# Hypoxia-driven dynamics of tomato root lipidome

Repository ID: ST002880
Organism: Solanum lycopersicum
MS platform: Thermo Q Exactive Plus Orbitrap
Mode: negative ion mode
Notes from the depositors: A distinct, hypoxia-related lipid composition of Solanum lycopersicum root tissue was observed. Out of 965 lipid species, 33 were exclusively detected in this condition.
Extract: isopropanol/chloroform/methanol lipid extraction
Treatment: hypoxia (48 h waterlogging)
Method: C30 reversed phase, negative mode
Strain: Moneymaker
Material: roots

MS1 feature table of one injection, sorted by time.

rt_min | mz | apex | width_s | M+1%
16.01 | 136.8905 | 2.0e5 | 24 | -
16.01 | 112.9805 | 1.8e5 | 29 | -
16.01 | 417.8760 | 1.8e5 | 24 | -
16.01 | 176.9125 | 1.5e5 | 13 | -
16.01 | 214.9088 | 8.4e4 | 22 | -
16.01 | 217.8535 | 8.0e4 | 52 | -
16.01 | 158.8922 | 7.6e4 | 21 | -
16.01 | 301.9042 | 5.9e4 | 24 | -
16.04 | 303.8986 | 3.1e5 | 26 | 23
16.04 | 160.9174 | 3.1e5 | 29 | -
16.04 | 201.8585 | 3.0e5 | 24 | -
16.04 | 134.9206 | 2.5e5 | 16 | -
16.04 | 198.8638 | 1.5e5 | 24 | -
16.04 | 333.8561 | 1.5e5 | 26 | -
16.04 | 274.8959 | 1.5e5 | 24 | -
16.04 | 200.8507 | 1.2e5 | 19 | -
16.04 | 330.8572 | 1.2e5 | 24 | -
16.04 | 332.8556 | 7.7e4 | 29 | -
16.04 | 244.8487 | 6.6e4 | 18 | -
16.04 | 332.8268 | 6.4e4 | 50 | -
16.04 | 100.9447 | 6.0e4 | 24 | -
16.04 | 115.9249 | 5.9e4 | 42 | -
16.07 | 142.9279 | 6.8e5 | 32 | -
16.07 | 259.9007 | 5.0e5 | 24 | 7
16.07 | 199.8504 | 4.7e5 | 26 | -
16.07 | 226.9782 | 4.1e5 | 32 | -
16.07 | 213.9103 | 2.9e5 | 26 | 14
16.07 | 131.9144 | 2.4e5 | 32 | -
16.07 | 334.8548 | 1.7e5 | 22 | -
16.07 | 101.9227 | 1.6e5 | 40 | -
16.07 | 128.9273 | 1.6e5 | 32 | -
16.07 | 228.9055 | 1.5e5 | 68 | -
16.07 | 828.5764 | 1.3e5 | 10 | 47
16.07 | 160.9345 | 1.2e5 | 29 | -
16.07 | 101.9400 | 1.2e5 | 71 | -
16.07 | 335.8563 | 1.2e5 | 27 | -
16.07 | 218.8775 | 1.1e5 | 77 | -
16.07 | 257.9084 | 9.8e4 | 32 | -
16.07 | 202.8568 | 6.7e4 | 26 | -
16.07 | 144.8647 | 6.2e4 | 29 | -
16.09 | 100.9246 | 5.3e5 | 18 | -
16.09 | 130.9278 | 3.8e5 | 10 | -
16.09 | 256.9064 | 2.5e5 | 24 | -
16.09 | 118.9352 | 2.2e5 | 34 | 12
16.09 | 336.8558 | 1.9e5 | 26 | 16
16.09 | 210.9159 | 1.5e5 | 27 | -
16.09 | 115.9151 | 1.5e5 | 29 | -
16.09 | 115.9236 | 1.5e5 | 37 | -
16.09 | 119.9230 | 1.5e5 | 24 | -
16.09 | 158.9682 | 1.3e5 | 55 | -
16.09 | 260.8991 | 1.3e5 | 26 | -
16.09 | 115.8781 | 1.3e5 | 29 | -
16.09 | 158.9817 | 1.2e5 | 22 | -
16.09 | 157.9000 | 1.2e5 | 26 | -
16.09 | 158.9083 | 1.0e5 | 32 | -
16.09 | 228.8535 | 8.4e4 | 13 | -
16.09 | 135.8937 | 7.8e4 | 26 | -
16.09 | 159.9817 | 7.1e4 | 77 | -
16.09 | 418.8765 | 7.0e4 | 22 | -
16.09 | 116.9307 | 6.9e4 | 32 | -
16.12 | 102.9306 | 1.9e5 | 34 | -
16.12 | 160.9901 | 1.3e5 | 31 | -
16.12 | 115.9596 | 1.1e5 | 24 | -
16.12 | 673.4810 | 1.0e5 | 29 | -
16.12 | 159.0391 | 8.8e4 | 27 | -
16.12 | 770.5712 | 7.4e4 | 16 | 49
16.12 | 127.0387 | 6.5e4 | 11 | -
16.15 | 116.9684 | 6.3e4 | 27 | -
16.17 | 112.9805 | 1.9e5 | 27 | -
16.20 | 792.5767 | 3.7e5 | 11 | 50
16.20 | 754.5397 | 2.5e5 | 11 | 44
16.20 | 598.1911 | 8.4e4 | 43 | -
16.23 | 113.0232 | 2.0e5 | 40 | -
16.23 | 677.5842 | 1.2e5 | 13 | 65
16.25 | 112.9977 | 6.8e4 | 15 | -
16.28 | 239.0595 | 3.0e5 | 9 | -
16.28 | 814.5603 | 2.6e5 | 14 | 48
16.28 | 165.0400 | 2.0e5 | 11 | -
16.28 | 313.0788 | 1.4e5 | 8 | -
16.28 | 951.6264 | 7.0e4 | 11 | 57
16.28 | 248.9604 | 6.8e4 | 41 | -
16.31 | 583.4736 | 1.5e5 | 24 | 51
16.31 | 223.0281 | 1.2e5 | 8 | -
16.34 | 112.9444 | 1.3e5 | 27 | -
16.34 | 112.9976 | 6.5e4 | 7 | -
16.36 | 652.5139 | 3.7e5 | 11 | 38
16.36 | 856.6078 | 1.8e5 | 16 | 53
16.36 | 813.5747 | 7.9e4 | 12 | -
16.36 | 581.5269 | 7.0e4 | 11 | -
16.38 | 698.5041 | 2.7e5 | 11 | 57
16.41 | 989.6425 | 2.3e5 | 12 | 73
16.43 | 863.5664 | 6.4e4 | 9 | 46
16.46 | 112.9803 | 2.2e5 | 35 | -
16.46 | 580.4951 | 8.7e4 | 12 | 36
16.49 | 146.9223 | 3.3e5 | 48 | -
16.51 | 623.5048 | 1.8e5 | 11 | 49
16.51 | 977.6419 | 9.5e4 | 13 | 64
16.51 | 127.0388 | 7.0e4 | 33 | -
16.54 | 158.9691 | 1.4e5 | 19 | -
16.54 | 839.5894 | 5.6e4 | 11 | -
16.57 | 342.8552 | 2.9e5 | 21 | -
16.57 | 341.8575 | 2.2e5 | 29 | -
16.57 | 159.0415 | 9.0e4 | 10 | -
16.62 | 259.9007 | 6.9e5 | 21 | 7
16.62 | 100.9246 | 4.8e5 | 11 | -
16.62 | 130.9278 | 3.0e5 | 13 | -
16.62 | 228.8536 | 9.2e4 | 21 | -
16.62 | 113.0246 | 7.9e4 | 25 | -
16.62 | 331.8289 | 5.9e4 | 21 | -
16.62 | 158.9894 | 5.7e4 | 18 | -
16.65 | 201.8585 | 4.1e5 | 21 | -
16.65 | 274.8960 | 2.1e5 | 18 | -
16.65 | 198.8638 | 2.1e5 | 21 | -
16.65 | 115.9229 | 1.7e5 | 170 | -
16.65 | 112.9451 | 1.5e5 | 35 | -
16.65 | 115.9154 | 1.4e5 | 18 | -
16.65 | 158.9090 | 1.1e5 | 27 | -
16.65 | 779.6053 | 7.9e4 | 21 | 43
16.65 | 144.9280 | 7.4e4 | 32 | -
16.65 | 275.8960 | 5.5e4 | 26 | -
16.67 | 134.9206 | 2.5e5 | 26 | -
16.67 | 844.6081 | 2.5e5 | 13 | 50
16.67 | 242.9057 | 1.3e5 | 21 | -
16.67 | 202.8568 | 8.4e4 | 21 | -
16.70 | 475.3795 | 1.5e5 | 11 | 35
16.70 | 157.9834 | 7.3e4 | 18 | -
16.70 | 700.5023 | 6.4e4 | 44 | -
16.70 | 119.9334 | 6.1e4 | 96 | -
16.73 | 749.5342 | 3.7e5 | 11 | 50
16.73 | 159.0391 | 1.1e5 | 11 | -
16.73 | 814.6057 | 1.0e5 | 8 | 47
16.73 | 100.9447 | 5.9e4 | 13 | -
16.75 | 114.9328 | 7.0e5 | 27 | -
16.75 | 113.0231 | 2.5e5 | 27 | -
16.75 | 158.9676 | 1.7e5 | 29 | -
16.75 | 704.5243 | 1.0e5 | 8 | -
16.75 | 100.9287 | 5.5e4 | 22 | -
16.78 | 115.9154 | 1.8e5 | 21 | -
16.78 | 144.9161 | 9.6e4 | 18 | -
16.78 | 144.9774 | 8.0e4 | 42 | -
16.81 | 100.9246 | 5.4e5 | 8 | -
16.81 | 112.9807 | 2.1e5 | 35 | -
16.81 | 101.9400 | 1.2e5 | 98 | -
16.81 | 642.5471 | 6.9e4 | 14 | -
16.83 | 598.1916 | 1.1e5 | 45 | -
16.86 | 956.6757 | 2.2e5 | 10 | 55
16.86 | 629.1268 | 1.1e5 | 59 | -
16.86 | 159.0407 | 1.0e5 | 18 | -
16.86 | 115.8795 | 1.0e5 | 21 | -
16.86 | 146.9380 | 9.9e4 | 130 | -
16.89 | 437.2058 | 1.6e5 | 61 | 27
16.89 | 158.9820 | 1.4e5 | 22 | -
16.91 | 643.1788 | 4.2e5 | 19 | 49
16.91 | 891.4689 | 6.3e4 | 13 | 47
16.91 | 584.1391 | 5.9e4 | 55 | -
16.94 | 768.5554 | 3.1e5 | 11 | 48
16.94 | 115.9153 | 1.6e5 | 24 | -
16.94 | 930.6592 | 8.3e4 | 11 | -
16.94 | 112.9978 | 6.9e4 | 24 | -
16.97 | 597.1889 | 2.6e5 | 55 | -
16.97 | 112.9803 | 2.0e5 | 24 | -
16.97 | 158.9675 | 1.5e5 | 51 | -
16.97 | 521.3403 | 1.3e5 | 14 | 50
16.97 | 407.1690 | 7.1e4 | 51 | 39
16.99 | 551.1990 | 1.3e5 | 55 | 35
16.99 | 583.1366 | 1.1e5 | 64 | -
16.99 | 630.1291 | 7.0e4 | 29 | -
17.02 | 158.8922 | 7.1e4 | 21 | -
17.02 | 158.9646 | 6.7e4 | 40 | -
17.02 | 806.5920 | 6.4e4 | 10 | 60
17.02 | 144.8648 | 6.2e4 | 55 | -
17.02 | 132.9274 | 5.8e4 | 14 | -
17.02 | 112.9907 | 5.5e4 | 57 | -
17.05 | 730.5398 | 7.1e5 | 11 | 52
17.05 | 130.9278 | 3.7e5 | 26 | -
17.05 | 246.8236 | 6.2e4 | 66 | -
17.07 | 145.9301 | 5.1e5 | 273 | -
17.07 | 222.0304 | 7.1e4 | 14 | -
17.10 | 100.9246 | 5.6e5 | 19 | -
17.10 | 844.6078 | 3.8e5 | 14 | 48
17.10 | 128.9273 | 2.3e5 | 29 | -
17.10 | 112.9452 | 1.5e5 | 26 | -
17.10 | 115.8784 | 1.2e5 | 18 | -
17.10 | 144.9278 | 8.9e4 | 26 | -
17.10 | 304.8988 | 8.4e4 | 69 | -
17.10 | 113.0246 | 7.8e4 | 21 | -
17.10 | 146.9302 | 7.0e4 | 136 | -
17.13 | 826.5612 | 8.3e4 | 16 | 45
17.15 | 953.5289 | 5.9e4 | 11 | 89
17.18 | 130.9277 | 4.1e5 | 8 | -
17.18 | 112.9809 | 1.8e5 | 13 | -
17.18 | 589.4843 | 8.0e4 | 11 | 31
17.21 | 598.5420 | 4.4e5 | 11 | 52
17.21 | 856.6078 | 3.7e5 | 13 | 57
17.21 | 712.5195 | 2.4e5 | 11 | 46
17.21 | 666.5297 | 1.9e5 | 11 | 37
17.23 | 832.6080 | 3.2e5 | 13 | 60
17.23 | 112.9804 | 2.2e5 | 43 | -
17.23 | 547.3619 | 7.1e4 | 42 | 58
17.23 | 158.9835 | 5.9e4 | 19 | -
